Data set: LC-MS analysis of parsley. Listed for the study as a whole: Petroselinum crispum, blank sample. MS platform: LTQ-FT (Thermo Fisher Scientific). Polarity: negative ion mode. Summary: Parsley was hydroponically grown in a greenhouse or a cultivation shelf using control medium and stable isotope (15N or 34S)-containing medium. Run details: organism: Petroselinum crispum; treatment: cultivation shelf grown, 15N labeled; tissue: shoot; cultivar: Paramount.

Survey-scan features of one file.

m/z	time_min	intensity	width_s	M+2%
702.7118	11.14	4.3e4	16	-
938.6234	11.14	3.9e4	16	-
968.6700	11.14	3.7e4	11	-
675.7064	11.14	3.6e4	13	-
1054.6295	11.14	3.4e4	8	-
1056.5323	11.14	3.4e4	16	-
886.7050	11.14	3.3e4	8	-
843.6302	11.14	3.3e4	13	-
970.6660	11.14	3.3e4	8	-
802.7433	11.14	3.0e4	10	-
758.6690	11.14	2.9e4	13	-
716.7843	11.14	2.9e4	10	-
762.7896	11.14	2.8e4	10	-
1120.5218	11.14	2.8e4	14	-
751.6816	11.14	2.6e4	13	-
426.9448	11.14	2.6e4	8	-
836.6885	11.14	2.5e4	11	-
534.7904	11.14	2.5e4	16	-
342.9834	11.14	2.4e4	16	-
928.5904	11.14	2.2e4	11	-
1052.5359	11.18	9.5e4	16	-
768.7016	11.18	5.5e4	16	-
854.6618	11.18	4.7e4	14	-
604.9974	11.18	4.2e4	10	-
678.8281	11.18	3.8e4	10	-
688.9580	11.18	3.7e4	8	-
1052.6312	11.18	3.7e4	8	-
636.7232	11.18	3.5e4	15	-
674.7077	11.18	3.0e4	13	-
926.5907	11.18	2.5e4	13	-
842.6316	11.18	2.5e4	6	-
803.6501	11.18	2.3e4	12	-
659.7324	11.18	2.3e4	12	-
961.5848	11.18	2.1e4	11	-
1180.4189	11.21	2.6e4	16	-
974.5382	11.23	6.6e4	16	-
502.5173	11.23	2.5e4	38	-
448.5408	11.23	2.5e4	48	-
768.6603	11.23	2.1e4	14	-
602.7354	11.27	7.3e4	14	-
